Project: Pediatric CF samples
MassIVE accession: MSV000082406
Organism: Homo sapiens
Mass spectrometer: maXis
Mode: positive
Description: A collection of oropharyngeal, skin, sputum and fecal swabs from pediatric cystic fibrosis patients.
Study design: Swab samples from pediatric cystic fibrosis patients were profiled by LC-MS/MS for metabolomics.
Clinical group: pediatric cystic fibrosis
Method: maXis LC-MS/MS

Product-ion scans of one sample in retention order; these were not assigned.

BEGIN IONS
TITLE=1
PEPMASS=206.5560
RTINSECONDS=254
95.084 20
99.046 35
105.035 36
106.042 27
107.046 28
146.026 19
146.991 28
147.041 20
155.009 24
165.012 28
173.050 100
178.999 27
181.038 22
184.000 39
187.009 23
190.960 27
191.055 62
197.014 24
END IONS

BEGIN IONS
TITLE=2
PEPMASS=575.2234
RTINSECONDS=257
125.058 6
143.106 4
163.085 4
216.923 4
231.110 5
233.079 13
235.102 4
243.095 5
261.001 5
261.105 22
337.104 46
338.108 15
365.135 100
366.137 19
367.136 5
414.992 4
415.028 4
561.347 4
END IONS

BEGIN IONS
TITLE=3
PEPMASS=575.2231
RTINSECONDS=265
231.139 5
233.074 10
250.078 5
261.107 25
262.113 5
302.079 4
323.109 5
323.177 4
324.287 6
329.164 7
337.102 44
338.104 15
365.135 100
366.137 24
367.131 6
393.171 4
427.099 4
571.975 5
END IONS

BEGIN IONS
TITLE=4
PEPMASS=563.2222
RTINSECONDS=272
123.081 6
149.059 7
249.108 12
251.122 7
257.101 4
323.145 4
335.184 6
337.103 100
338.101 16
365.133 4
366.137 4
367.044 4
386.045 5
396.206 5
401.079 4
452.276 4
556.888 4
561.330 5
END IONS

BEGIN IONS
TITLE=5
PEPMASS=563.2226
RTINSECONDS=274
217.077 33
233.083 24
249.146 9
265.097 9
309.199 8
337.104 100
337.187 13
338.104 13
339.129 9
365.132 17
407.182 14
407.218 8
423.160 9
442.165 14
468.199 10
475.026 8
561.282 10
561.351 9
END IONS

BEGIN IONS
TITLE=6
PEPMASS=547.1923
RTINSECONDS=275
216.060 2
233.076 14
235.129 3
244.121 2
265.142 2
337.103 100
338.108 21
399.070 2
545.264 2
END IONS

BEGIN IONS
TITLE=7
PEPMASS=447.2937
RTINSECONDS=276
109.029 11
117.073 9
139.074 23
143.089 11
151.073 20
158.093 9
186.972 8
197.010 9
215.022 15
227.134 10
228.127 14
235.121 10
249.147 10
289.055 18
337.109 12
374.258 8
389.197 9
447.289 100
END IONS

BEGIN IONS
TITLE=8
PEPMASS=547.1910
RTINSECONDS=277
111.083 2
163.076 3
181.050 2
233.079 15
337.103 100
338.105 36
339.106 3
365.130 2
545.270 3
END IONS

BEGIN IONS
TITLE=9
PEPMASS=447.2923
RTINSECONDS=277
81.074 11
101.060 7
121.066 11
123.081 12
139.072 13
150.101 7
151.075 7
168.082 7
215.020 9
227.071 7
245.064 8
251.177 7
349.237 7
351.151 8
377.110 6
400.080 6
431.239 7
447.293 100
END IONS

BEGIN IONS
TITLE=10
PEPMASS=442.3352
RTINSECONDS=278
87.046 11
105.033 33
105.067 16
117.089 26
121.057 11
123.084 12
123.116 14
133.102 23
136.087 11
149.059 27
153.091 12
175.075 12
175.132 13
179.000 12
215.023 18
233.076 100
234.083 18
271.123 12
END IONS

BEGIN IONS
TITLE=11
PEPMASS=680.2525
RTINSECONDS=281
337.104 48
338.107 8
365.134 100
366.138 24
367.145 3
END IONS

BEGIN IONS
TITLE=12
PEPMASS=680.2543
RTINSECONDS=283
337.104 45
338.105 7
365.134 100
366.139 20
367.141 4
END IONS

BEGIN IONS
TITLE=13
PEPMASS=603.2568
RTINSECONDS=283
151.074 2
243.094 3
261.109 25
262.108 3
292.154 2
365.134 100
366.137 13
367.141 4
429.180 2
END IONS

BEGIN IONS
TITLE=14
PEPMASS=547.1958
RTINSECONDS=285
175.151 3
233.076 13
234.074 4
235.132 3
262.109 2
337.104 100
338.105 25
339.108 4
348.166 2
391.170 2
END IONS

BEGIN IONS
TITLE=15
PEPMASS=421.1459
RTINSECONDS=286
110.065 6
152.995 7
164.115 6
181.017 5
204.087 6
215.019 6
221.129 5
229.062 7
235.093 7
239.085 7
243.086 6
245.138 6
260.088 7
261.104 7
269.071 5
277.072 7
419.199 7
421.142 100
END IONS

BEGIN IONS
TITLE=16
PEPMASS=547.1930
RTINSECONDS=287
141.101 6
149.095 6
153.053 6
179.069 6
215.029 9
233.078 10
235.099 6
261.106 17
262.110 6
297.118 6
307.098 23
307.154 10
309.118 7
309.199 16
337.104 100
338.104 26
345.326 6
402.120 6
END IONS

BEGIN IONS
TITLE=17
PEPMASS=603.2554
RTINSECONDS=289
261.108 26
262.111 3
365.134 100
365.189 2
366.138 29
367.140 4
END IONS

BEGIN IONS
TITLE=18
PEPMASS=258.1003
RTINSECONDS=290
77.041 7
99.009 2
105.033 100
106.037 12
107.044 4
111.014 3
131.089 3
135.120 3
139.080 4
163.076 40
164.074 11
169.034 4
178.998 5
197.011 6
199.119 2
201.006 3
215.023 8
223.111 3
END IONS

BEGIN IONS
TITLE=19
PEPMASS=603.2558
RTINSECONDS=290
261.110 24
365.135 100
366.137 18
367.137 2
END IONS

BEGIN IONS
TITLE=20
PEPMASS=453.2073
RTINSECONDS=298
151.038 7
155.089 7
195.028 7
209.076 20
215.100 7
225.066 9
228.070 7
243.057 7
243.122 8
251.105 10
258.163 7
261.104 13
273.032 8
322.221 7
337.197 8
349.187 8
363.229 7
453.208 100
END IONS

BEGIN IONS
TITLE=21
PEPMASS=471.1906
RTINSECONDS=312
109.102 8
149.094 9
209.044 5
227.059 45
241.076 12
245.068 100
245.134 7
246.068 15
261.108 20
262.110 7
263.079 93
264.080 11
281.091 6
283.083 12
301.096 41
319.102 14
383.176 8
471.187 42
END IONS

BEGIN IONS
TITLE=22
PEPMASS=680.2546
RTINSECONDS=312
337.103 48
338.108 11
365.134 100
366.138 19
367.141 4
END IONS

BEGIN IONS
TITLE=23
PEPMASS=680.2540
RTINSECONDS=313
337.103 52
338.105 11
339.112 2
365.134 100
366.138 25
367.143 4
END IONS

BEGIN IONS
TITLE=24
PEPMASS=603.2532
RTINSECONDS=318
125.097 7
179.054 6
197.124 6
201.092 6
211.063 5
241.179 6
261.110 27
273.045 7
279.155 7
285.074 6
291.160 6
329.201 5
337.102 6
349.194 5
365.136 100
365.186 6
366.139 18
601.299 5
END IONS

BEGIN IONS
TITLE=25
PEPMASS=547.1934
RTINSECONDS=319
233.077 17
234.083 4
337.103 100
338.106 23
545.308 3
END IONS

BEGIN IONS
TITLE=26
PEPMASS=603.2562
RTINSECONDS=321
133.101 6
217.124 7
255.168 7
261.106 20
262.113 13
263.125 7
273.081 6
307.179 6
333.100 6
337.105 24
338.110 6
349.863 7
365.135 100
366.139 37
367.125 6
379.094 7
499.307 6
584.295 7
END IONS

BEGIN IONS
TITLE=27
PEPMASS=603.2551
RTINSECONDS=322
147.082 8
149.059 5
153.093 5
197.070 6
230.098 5
233.127 6
243.095 9
261.114 27
326.940 6
337.102 31
338.103 5
364.175 5
365.134 100
366.140 22
377.231 5
442.172 5
515.184 5
525.244 5
END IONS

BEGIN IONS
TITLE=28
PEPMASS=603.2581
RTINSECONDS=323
88.037 7
123.072 8
139.083 8
188.101 7
233.124 7
253.176 7
261.107 49
285.137 7
337.105 28
337.167 13
365.133 100
365.263 8
366.136 25
367.139 16
376.974 7
433.706 7
439.686 7
452.182 7
END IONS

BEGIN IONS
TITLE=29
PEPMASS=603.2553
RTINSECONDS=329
143.071 7
149.098 7
157.101 15
164.077 8
183.114 10
227.127 17
245.144 9
246.125 8
261.106 19
287.165 11
289.103 8
325.201 9
337.104 19
354.084 7
365.134 100
366.133 9
528.262 7
601.380 10
END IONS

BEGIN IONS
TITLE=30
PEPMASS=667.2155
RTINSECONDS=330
209.137 3
227.141 4
287.161 3
337.104 62
338.105 6
339.109 3
351.178 2
351.209 3
353.098 100
354.102 18
355.102 3
355.243 2
365.129 3
421.205 2
549.226 2
609.255 7
665.337 2
665.443 3
END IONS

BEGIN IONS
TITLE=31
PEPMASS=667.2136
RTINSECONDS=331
227.144 2
337.103 41
338.109 12
353.098 100
354.102 20
355.103 3
549.231 4
609.249 4
END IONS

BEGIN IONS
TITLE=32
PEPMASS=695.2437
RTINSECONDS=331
162.066 3
187.094 3
251.158 2
289.114 2
293.081 2
337.106 7
338.111 3
353.098 100
354.099 23
354.774 2
365.133 99
365.236 4
366.138 19
367.135 5
381.101 2
448.013 2
485.235 2
550.033 3
END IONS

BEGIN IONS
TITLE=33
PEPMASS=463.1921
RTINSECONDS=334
93.098 8
147.077 8
194.088 9
198.134 9
207.078 10
213.147 8
231.108 8
251.056 10
279.150 12
347.112 17
348.113 14
391.179 10
393.099 9
403.160 8
425.027 8
446.267 8
461.312 10
463.190 100
END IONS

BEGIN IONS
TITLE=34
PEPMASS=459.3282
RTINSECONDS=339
81.073 6
95.086 6
149.060 10
161.128 8
163.072 12
211.062 6
215.019 13
231.130 8
231.176 7
247.088 10
285.075 7
307.161 6
328.231 6
372.077 6
387.273 7
443.274 6
457.311 6
459.333 100
END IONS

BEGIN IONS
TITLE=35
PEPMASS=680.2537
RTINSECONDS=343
337.103 48
338.109 10
365.134 100
366.137 21
367.142 4
END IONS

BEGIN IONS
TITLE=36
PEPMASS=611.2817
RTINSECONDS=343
251.205 6
262.165 5
263.096 6
267.153 11
269.140 9
295.190 6
301.095 10
337.101 19
338.109 6
349.178 5
363.220 5
365.136 100
366.138 16
371.206 8
425.044 6
480.138 8
608.294 5
609.274 5
END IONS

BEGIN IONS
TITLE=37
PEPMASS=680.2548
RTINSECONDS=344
337.103 52
338.107 11
365.135 100
366.138 23
367.141 3
END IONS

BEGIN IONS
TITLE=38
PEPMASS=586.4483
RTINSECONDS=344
117.053 7
123.082 14
188.103 10
191.107 9
237.180 12
238.062 7
257.146 7
261.100 7
290.088 9
320.662 7
337.106 100
338.105 26
339.110 8
359.197 7
374.245 8
388.851 7
463.182 9
534.835 7
END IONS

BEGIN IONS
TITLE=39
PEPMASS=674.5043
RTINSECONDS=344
133.085 16
149.059 50
163.075 56
164.079 8
177.112 11
227.127 11
228.133 7
315.121 8
324.074 8
333.202 15
336.222 7
337.104 65
337.225 8
359.150 7
363.173 10
363.216 7
365.132 100
674.500 8
END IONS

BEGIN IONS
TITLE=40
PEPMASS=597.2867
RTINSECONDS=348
165.074 12
211.096 10
249.147 10
287.204 13
308.193 11
337.101 13
350.109 12
353.083 12
365.127 13
373.413 10
392.076 14
409.177 37
410.175 13
424.202 22
438.210 18
500.350 11
595.346 24
597.286 100
END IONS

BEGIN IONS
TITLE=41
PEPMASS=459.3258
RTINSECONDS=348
83.047 7
97.100 6
137.095 5
143.085 5
149.017 7
150.134 8
227.054 6
233.072 9
235.136 7
259.086 6
281.265 6
285.064 7
291.125 5
299.061 5
356.239 5
451.222 6
457.307 10
459.328 100
END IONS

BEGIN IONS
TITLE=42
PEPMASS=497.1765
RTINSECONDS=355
119.086 6
125.094 6
135.084 6
145.068 5
149.057 6
177.113 12
197.187 6
203.103 6
220.055 6
233.076 14
257.191 6
261.110 9
337.106 9
351.111 6
381.090 20
383.229 6
479.320 7
497.173 100
END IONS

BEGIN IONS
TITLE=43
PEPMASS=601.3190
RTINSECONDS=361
125.097 21
139.075 15
153.092 15
171.106 18
189.111 52
227.125 52
228.131 23
261.108 51
337.104 21
365.135 100
366.139 17
383.172 13
395.201 18
397.221 14
398.174 14
413.220 23
598.326 35
599.339 18
END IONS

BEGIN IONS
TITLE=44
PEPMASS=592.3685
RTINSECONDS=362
125.095 32
153.094 9
175.095 11
189.110 52
227.127 100
228.131 13
245.140 15
337.105 23
365.138 15
369.231 20
387.233 40
388.240 16
397.220 15
415.239 11
539.318 9
540.319 9
557.336 17
589.387 14
END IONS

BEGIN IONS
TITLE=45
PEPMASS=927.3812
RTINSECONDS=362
177.052 7
290.112 7
324.204 7
337.106 15
426.239 8
519.612 8
604.249 9
613.298 11
623.305 9
713.040 7
867.354 15
868.388 14
878.765 7
883.197 8
920.480 7
923.023 21
924.029 23
927.377 100
END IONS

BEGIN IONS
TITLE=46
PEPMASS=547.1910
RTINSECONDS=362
171.067 4
196.095 4
233.076 24
234.093 3
265.141 4
279.193 5
289.147 3
312.966 4
318.853 3
337.101 100
338.106 43
365.150 5
389.158 4
389.830 4
501.174 3
513.334 5
544.367 5
545.372 12
END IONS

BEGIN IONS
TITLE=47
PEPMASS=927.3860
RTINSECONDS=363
98.919 5
123.117 5
157.103 6
249.140 5
337.104 16
347.206 5
379.126 7
427.231 10
437.195 8
457.198 6
545.270 6
772.257 5
867.372 24
868.368 13
869.356 6
923.007 17
924.009 10
927.383 100
END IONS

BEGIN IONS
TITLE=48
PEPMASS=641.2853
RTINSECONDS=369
149.065 10
227.056 15
227.128 54
263.078 21
301.092 14
303.118 10
325.205 11
327.251 15
337.102 23
365.133 14
381.131 9
387.207 9
415.157 11
453.181 84
454.180 15
471.188 44
639.360 11
641.286 100
END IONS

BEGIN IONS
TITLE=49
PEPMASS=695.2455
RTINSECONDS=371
187.173 3
259.090 3
335.218 5
337.104 21
338.107 9
365.132 5
369.220 3
381.129 100
381.265 3
382.133 20
383.135 8
437.185 4
509.203 3
637.051 4
692.422 3
693.321 3
693.375 4
693.421 3
END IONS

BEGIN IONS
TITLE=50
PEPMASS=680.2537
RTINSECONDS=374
337.103 58
338.105 13
365.134 100
366.138 22
367.138 3
END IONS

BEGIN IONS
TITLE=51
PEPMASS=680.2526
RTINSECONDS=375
337.103 45
338.105 9
365.135 100
366.139 21
367.141 3
END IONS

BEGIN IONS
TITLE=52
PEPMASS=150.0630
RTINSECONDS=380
76.037 8
77.039 48
105.033 100
105.069 4
106.038 11
135.096 4
END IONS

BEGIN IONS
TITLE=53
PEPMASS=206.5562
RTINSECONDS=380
101.024 6
104.920 6
105.033 100
106.036 14
122.112 6
149.131 6
160.989 37
165.991 11
179.001 71
179.039 6
180.002 11
184.002 9
185.008 6
197.013 61
197.998 6
198.012 9
199.043 6
202.017 28
END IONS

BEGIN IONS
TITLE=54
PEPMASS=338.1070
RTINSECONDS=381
105.033 100
106.037 24
107.039 17
137.093 30
149.057 19
152.066 20
157.087 17
174.984 19
176.997 20
182.998 22
200.016 16
208.126 24
212.127 19
215.027 32
225.159 16
237.014 28
249.104 19
338.109 100
END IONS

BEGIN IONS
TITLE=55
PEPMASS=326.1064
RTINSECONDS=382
105.033 71
106.038 7
149.060 100
150.062 7
199.044 13
201.042 2
207.049 4
225.059 10
226.061 3
251.076 2
267.050 2
269.087 3
285.061 2
303.071 7
304.072 2
311.077 5
END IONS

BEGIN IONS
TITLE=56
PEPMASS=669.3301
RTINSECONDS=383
337.103 5
337.201 4
353.077 68
354.081 15
355.081 5
355.212 15
355.282 2
356.076 3
356.108 2
356.215 3
371.207 4
373.225 100
374.230 17
391.236 46
392.237 11
547.295 2
669.327 22
END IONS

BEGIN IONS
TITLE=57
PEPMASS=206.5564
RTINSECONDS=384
77.038 12
78.044 7
105.034 100
105.073 5
136.041 8
155.037 6
160.989 40
178.999 32
181.032 5
182.031 5
184.003 11
196.834 4
197.011 71
197.109 4
198.014 8
199.046 7
202.013 24
203.022 5
END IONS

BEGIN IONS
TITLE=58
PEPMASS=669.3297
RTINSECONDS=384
334.100 6
337.102 11
351.118 6
352.128 9
353.077 64
353.195 5
354.081 18
355.080 10
355.216 18
355.275 3
371.216 10
373.223 100
374.226 14
389.212 4
391.234 35
392.236 12
667.324 4
669.327 20
END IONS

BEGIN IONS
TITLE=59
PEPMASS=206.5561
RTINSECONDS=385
93.002 13
93.032 7
105.033 100
106.039 20
122.996 6
147.984 9
148.995 6
150.062 10
160.991 56
165.110 7
165.989 7
179.001 61
184.008 7
197.013 62
198.014 10
199.047 9
201.007 6
202.016 20
END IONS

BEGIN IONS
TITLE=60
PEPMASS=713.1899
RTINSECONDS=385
149.061 9
267.056 4
285.064 3
337.103 18
338.104 4
371.079 10
389.087 7
395.105 3
399.075 100
399.349 3
400.078 19
401.072 4
402.062 3
411.057 6
417.085 70
418.088 9
419.087 3
420.063 4
END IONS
